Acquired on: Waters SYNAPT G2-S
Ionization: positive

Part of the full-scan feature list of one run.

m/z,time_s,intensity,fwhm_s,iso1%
171.146,1220,2.4e2,3,-
854.107,1220,2.2e2,14,-
890.105,1221,2.4e2,3,-
299.336,1221,2.1e2,6,-
256.961,1222,2.6e2,6,-
143.017,1223,2.7e2,5,-
142.032,1223,2.3e2,4,-
240.230,1224,2.6e2,2,-
387.246,1224,2.1e2,4,-
171.110,1224,2.6e2,4,-
869.124,1224,2.6e2,4,-
171.146,1224,3.0e2,3,-
399.264,1225,2.2e2,7,-
503.311,1225,3.0e2,2,50
866.178,1225,2.9e2,2,-
332.327,1225,3.9e2,1,-
129.100,1226,3.4e2,4,-
443.289,1226,2.4e2,5,-
360.360,1226,4.0e2,1,-
491.271,1226,3.6e2,1,-
414.356,1227,2.2e2,2,-
337.349,1227,3.4e2,2,-
387.239,1227,2.3e2,3,-
369.237,1228,2.3e2,4,-
869.120,1228,2.2e2,2,-
240.227,1229,2.1e2,5,-
329.312,1229,2.4e2,3,-
870.309,1229,2.3e2,6,-
337.353,1229,3.1e2,4,-
503.318,1229,2.9e2,1,-
329.310,1230,2.2e2,3,-
343.223,1230,3.6e2,2,-
295.221,1230,3.0e2,2,-
448.249,1231,2.3e2,6,-
325.211,1231,2.1e2,11,-
141.002,1231,2.1e2,1,-
514.286,1232,2.1e2,2,-
342.715,1232,3.4e2,3,-
262.977,1232,2.7e2,11,-
456.931,1234,4.3e2,1,-
337.356,1234,3.0e2,5,-
503.414,1234,3.6e2,5,-
332.326,1234,3.2e2,7,38
306.934,1234,2.2e2,3,-
143.993,1236,3.5e2,5,-
331.208,1236,4.3e2,9,-
100.970,1236,3.2e2,4,-
274.676,1236,2.8e2,4,-
339.963,1236,2.6e2,6,-
244.638,1236,2.2e2,5,-
416.945,1237,4.3e2,4,30
533.921,1237,2.4e2,7,-
299.337,1237,2.8e2,2,-
291.136,1237,2.7e2,4,-
200.019,1238,3.5e2,8,-
456.937,1238,2.1e2,5,-
325.353,1238,3.1e2,2,-
298.971,1238,2.5e2,8,-
464.919,1238,2.6e2,6,-
505.259,1238,2.2e2,5,-
306.932,1238,2.1e2,3,-
274.970,1239,4.3e2,6,-
385.925,1239,4.2e2,7,-
576.922,1239,3.6e2,4,-
445.772,1239,2.3e2,4,-
456.954,1239,2.2e2,5,-
447.268,1239,2.1e2,3,-
473.983,1239,3.9e2,8,-
574.911,1239,3.4e2,10,-
330.246,1239,2.7e2,4,-
690.904,1239,4.2e2,9,-
730.925,1239,3.9e2,2,-
372.937,1239,3.9e2,6,-
576.928,1239,3.3e2,2,-
654.937,1239,2.7e2,7,-
316.999,1239,2.2e2,4,-
177.004,1240,3.1e2,7,-
574.931,1240,3.0e2,4,-
305.031,1240,2.1e2,13,-
331.709,1240,2.4e2,3,-
342.716,1240,2.1e2,4,-
274.174,1240,2.2e2,3,-
493.938,1240,2.1e2,4,-
387.242,1241,3.0e2,15,-
205.161,1241,2.4e2,3,-
414.351,1241,4.3e2,6,-
574.938,1241,2.4e2,4,-
259.957,1241,2.4e2,8,-
505.260,1241,2.2e2,3,-
264.949,1242,2.4e2,4,-
199.177,1242,2.2e2,9,-
573.934,1242,3.7e2,12,-
672.879,1242,3.2e2,6,-
732.905,1242,2.8e2,3,-
394.939,1242,2.3e2,4,-
143.993,1242,3.2e2,3,-
868.118,1242,3.0e2,3,-
343.221,1242,2.7e2,4,-
449.211,1242,3.7e2,2,-
514.897,1242,2.7e2,2,-
